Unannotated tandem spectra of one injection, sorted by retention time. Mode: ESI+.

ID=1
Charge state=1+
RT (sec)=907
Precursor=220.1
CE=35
202.2 : 100, 184.1 : 25, 174.2 : 4, 116.2 : 5, 90.1 : 38, 72.0 : 2
END

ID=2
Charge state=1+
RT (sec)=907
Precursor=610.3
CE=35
592.3 : 3, 591.2 : 2, 578.4 : 9, 577.3 : 23, 560.2 : 2, 449.2 : 24,
448.2 : 97, 437.2 : 3, 436.2 : 13, 435.5 : 2, 434.3 : 2, 413.3 : 2,
404.3 : 2, 398.2 : 24, 397.2 : 100, 380.3 : 2, 369.3 : 3, 368.2 : 12,
366.2 : 4, 365.2 : 12, 348.2 : 2, 336.2 : 1, 236.2 : 7, 224.2 : 2,
196.2 : 2, 195.1 : 15, 192.1 : 1, 174.2 : 3
END

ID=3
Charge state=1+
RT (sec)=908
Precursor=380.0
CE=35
311.9 : 100
END

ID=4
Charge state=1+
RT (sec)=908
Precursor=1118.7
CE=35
985.4 : 100, 680.3 : 41, 667.7 : 39
END

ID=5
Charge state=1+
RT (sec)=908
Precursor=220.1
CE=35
202.1 : 100, 184.1 : 26, 174.2 : 5, 116.1 : 4, 90.1 : 40, 72.2 : 3
END

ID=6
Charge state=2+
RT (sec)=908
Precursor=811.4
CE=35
1223.6 : 2, 1222.6 : 8, 1221.6 : 5, 1166.6 : 5, 1165.5 : 22, 1164.5 : 10,
1067.6 : 3, 1066.5 : 8, 1065.5 : 6, 995.5 : 3, 994.6 : 5, 802.5 : 4,
801.7 : 3, 794.2 : 6, 793.4 : 5, 789.0 : 5, 788.3 : 21, 737.5 : 33,
736.7 : 100, 728.5 : 3, 727.7 : 5, 722.9 : 17, 681.0 : 16, 680.2 : 56,
666.6 : 15, 665.8 : 3, 439.2 : 2, 308.2 : 3
END

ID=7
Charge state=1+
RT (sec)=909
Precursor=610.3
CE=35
593.2 : 1, 592.2 : 3, 591.2 : 3, 578.3 : 9, 577.3 : 23, 560.2 : 2,
449.2 : 25, 448.2 : 100, 437.2 : 4, 436.2 : 14, 434.2 : 3, 413.3 : 1,
404.3 : 2, 398.4 : 25, 397.3 : 99, 380.2 : 2, 369.2 : 3, 368.2 : 11,
366.2 : 5, 365.3 : 12, 348.1 : 2, 336.3 : 2, 236.2 : 7, 224.1 : 3,
196.2 : 2, 195.1 : 15, 192.2 : 1, 174.2 : 3
END

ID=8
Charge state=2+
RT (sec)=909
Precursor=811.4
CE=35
1223.7 : 3, 1222.6 : 7, 1221.5 : 4, 1166.5 : 5, 1165.5 : 17, 1164.5 : 17,
1066.6 : 5, 1065.5 : 6, 995.5 : 3, 994.6 : 3, 801.8 : 7, 794.6 : 3,
793.6 : 14, 789.0 : 6, 788.3 : 22, 738.0 : 4, 737.0 : 100, 736.3 : 26,
728.3 : 4, 727.7 : 4, 723.5 : 2, 722.6 : 9, 681.5 : 2, 680.3 : 64,
666.9 : 3, 666.2 : 8, 456.3 : 2, 308.3 : 4
END

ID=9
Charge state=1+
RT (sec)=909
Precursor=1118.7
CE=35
1071.1 : 100, 1054.1 : 17, 987.2 : 8, 681.6 : 8
END

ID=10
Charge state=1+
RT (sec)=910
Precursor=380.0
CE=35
311.9 : 100, 310.9 : 3
END

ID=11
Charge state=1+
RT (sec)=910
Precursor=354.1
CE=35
336.0 : 2, 279.1 : 10, 225.0 : 100, 207.9 : 13, 177.1 : 8, 130.1 : 3
END

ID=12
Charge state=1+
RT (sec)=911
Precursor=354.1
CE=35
336.1 : 2, 279.0 : 11, 261.1 : 1, 225.0 : 100, 208.0 : 11, 177.1 : 7,
130.1 : 4
END

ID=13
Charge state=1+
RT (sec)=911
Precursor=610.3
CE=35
592.3 : 2, 591.4 : 3, 578.3 : 8, 577.2 : 24, 560.4 : 1, 449.2 : 22,
448.2 : 97, 437.3 : 3, 436.1 : 14, 434.2 : 3, 413.3 : 2, 404.2 : 2,
398.3 : 24, 397.3 : 100, 380.3 : 1, 369.3 : 2, 368.2 : 10, 366.3 : 4,
365.2 : 11, 348.3 : 2, 337.3 : 1, 336.1 : 2, 236.2 : 7, 224.3 : 2,
196.2 : 1, 195.1 : 14, 192.2 : 1, 174.2 : 2
END

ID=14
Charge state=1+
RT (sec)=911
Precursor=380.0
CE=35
312.0 : 100
END

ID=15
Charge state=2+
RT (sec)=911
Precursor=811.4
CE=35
1223.6 : 3, 1222.6 : 6, 1221.6 : 5, 1166.5 : 6, 1165.6 : 16, 1164.6 : 14,
1066.5 : 6, 1065.4 : 6, 994.5 : 3, 801.9 : 5, 794.1 : 5, 793.3 : 7,
788.4 : 23, 737.6 : 29, 736.7 : 100, 728.2 : 5, 727.5 : 3, 723.4 : 5,
722.7 : 15, 681.0 : 15, 680.2 : 49, 671.7 : 3, 666.8 : 3, 666.2 : 14,
538.4 : 2, 456.2 : 2, 439.2 : 3, 308.3 : 2
END

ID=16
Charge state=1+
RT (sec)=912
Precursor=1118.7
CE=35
1060.4 : 36, 929.7 : 100, 805.7 : 18
END

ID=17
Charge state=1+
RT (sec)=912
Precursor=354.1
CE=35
336.1 : 2, 279.0 : 12, 260.9 : 1, 225.0 : 100, 207.9 : 13, 177.1 : 7,
130.1 : 3, 122.1 : 1
END

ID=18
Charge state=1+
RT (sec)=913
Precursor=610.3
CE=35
592.3 : 3, 591.4 : 2, 578.3 : 8, 577.3 : 22, 449.2 : 22, 448.2 : 97,
437.3 : 3, 436.2 : 13, 435.5 : 1, 434.3 : 3, 413.3 : 2, 404.2 : 2,
398.3 : 20, 397.3 : 100, 380.3 : 2, 369.2 : 2, 368.2 : 11, 366.3 : 4,
365.3 : 12, 348.3 : 2, 337.2 : 1, 336.3 : 2, 236.1 : 6, 224.2 : 2,
196.1 : 2, 195.1 : 15, 192.2 : 2, 174.2 : 2
END

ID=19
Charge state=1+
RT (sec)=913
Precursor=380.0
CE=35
311.9 : 100
END

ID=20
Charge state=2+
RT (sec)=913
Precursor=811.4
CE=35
1223.5 : 3, 1222.6 : 7, 1221.7 : 9, 1166.7 : 5, 1165.5 : 24, 1164.5 : 24,
1066.6 : 8, 1065.5 : 11, 995.5 : 5, 994.4 : 4, 801.8 : 7, 794.5 : 3,
793.5 : 13, 789.0 : 6, 788.2 : 31, 738.0 : 4, 737.0 : 100, 736.3 : 75,
728.1 : 9, 727.3 : 3, 723.5 : 4, 722.6 : 25, 681.0 : 14, 680.1 : 76,
666.2 : 23, 456.3 : 3, 439.2 : 2, 308.1 : 4
END

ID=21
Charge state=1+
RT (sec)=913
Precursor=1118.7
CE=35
1100.9 : 47, 920.4 : 100, 519.9 : 31
END

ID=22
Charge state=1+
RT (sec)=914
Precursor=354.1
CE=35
336.1 : 2, 279.0 : 11, 261.0 : 1, 225.0 : 100, 208.0 : 12, 177.1 : 9,
130.1 : 3, 122.1 : 1
END

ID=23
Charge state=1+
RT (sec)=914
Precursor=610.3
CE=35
593.2 : 2, 592.2 : 4, 591.2 : 3, 578.2 : 17, 577.2 : 19, 449.2 : 44,
448.2 : 100, 437.2 : 7, 436.2 : 18, 434.2 : 4, 413.3 : 2, 404.5 : 2,
398.3 : 43, 397.2 : 97, 380.3 : 2, 369.3 : 4, 368.1 : 11, 366.3 : 5,
365.2 : 13, 354.1 : 2, 348.3 : 2, 337.2 : 2, 336.0 : 2, 236.2 : 9,
224.2 : 4, 196.2 : 2, 195.1 : 19, 192.1 : 3
END

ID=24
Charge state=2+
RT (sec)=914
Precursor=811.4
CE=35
1223.7 : 3, 1222.6 : 8, 1221.6 : 7, 1166.6 : 8, 1165.5 : 17, 1164.6 : 14,
1066.5 : 7, 1065.5 : 5, 995.5 : 3, 994.5 : 4, 802.1 : 3, 794.0 : 11,
793.3 : 5, 789.0 : 9, 788.2 : 17, 738.1 : 2, 737.0 : 100, 736.4 : 37,
728.2 : 4, 723.7 : 3, 722.7 : 13, 680.6 : 53, 679.9 : 21, 667.0 : 4,
666.2 : 10, 609.2 : 2, 456.3 : 2, 308.3 : 3
END

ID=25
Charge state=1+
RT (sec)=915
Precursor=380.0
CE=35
312.0 : 100, 311.3 : 13, 310.0 : 2
END

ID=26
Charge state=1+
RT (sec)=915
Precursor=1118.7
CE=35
460.1 : 100
END

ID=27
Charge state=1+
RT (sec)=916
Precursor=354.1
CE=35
336.1 : 2, 279.0 : 10, 261.1 : 1, 225.0 : 100, 208.0 : 12, 177.1 : 9,
130.1 : 4
END

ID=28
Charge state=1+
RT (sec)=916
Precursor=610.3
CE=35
592.3 : 4, 591.3 : 2, 578.4 : 9, 577.3 : 22, 449.2 : 24, 448.2 : 100,
437.2 : 4, 436.2 : 13, 434.2 : 2, 413.4 : 2, 398.3 : 27, 397.3 : 98,
380.2 : 2, 369.2 : 2, 368.2 : 11, 366.3 : 4, 365.2 : 12, 354.3 : 2,
348.2 : 1, 337.2 : 2, 336.2 : 2, 237.2 : 1, 236.2 : 7, 224.2 : 3,
196.2 : 2, 195.1 : 15, 192.2 : 1, 174.2 : 2
END

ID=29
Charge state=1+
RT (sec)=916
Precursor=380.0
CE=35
311.9 : 100
END

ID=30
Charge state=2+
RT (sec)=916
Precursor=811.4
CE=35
1223.7 : 2, 1222.6 : 5, 1221.5 : 6, 1166.6 : 3, 1165.6 : 13, 1164.6 : 13,
1066.5 : 5, 1065.5 : 5, 995.3 : 2, 994.4 : 4, 801.8 : 6, 794.0 : 6,
793.2 : 7, 788.6 : 21, 787.8 : 7, 738.1 : 3, 737.4 : 22, 736.7 : 100,
728.5 : 2, 727.7 : 2, 723.1 : 10, 722.3 : 3, 713.8 : 2, 681.0 : 11,
680.1 : 51, 667.1 : 2, 666.2 : 12, 308.2 : 2
END

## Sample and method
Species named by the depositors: Brassica oleracea var. capitata
Acquired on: LTQ-FT (Thermo Fisher Scientific)
This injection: treatment: 0t compost; organism: Brassica oleracea var. capitata; cultivar: YR Seisyun
Dataset: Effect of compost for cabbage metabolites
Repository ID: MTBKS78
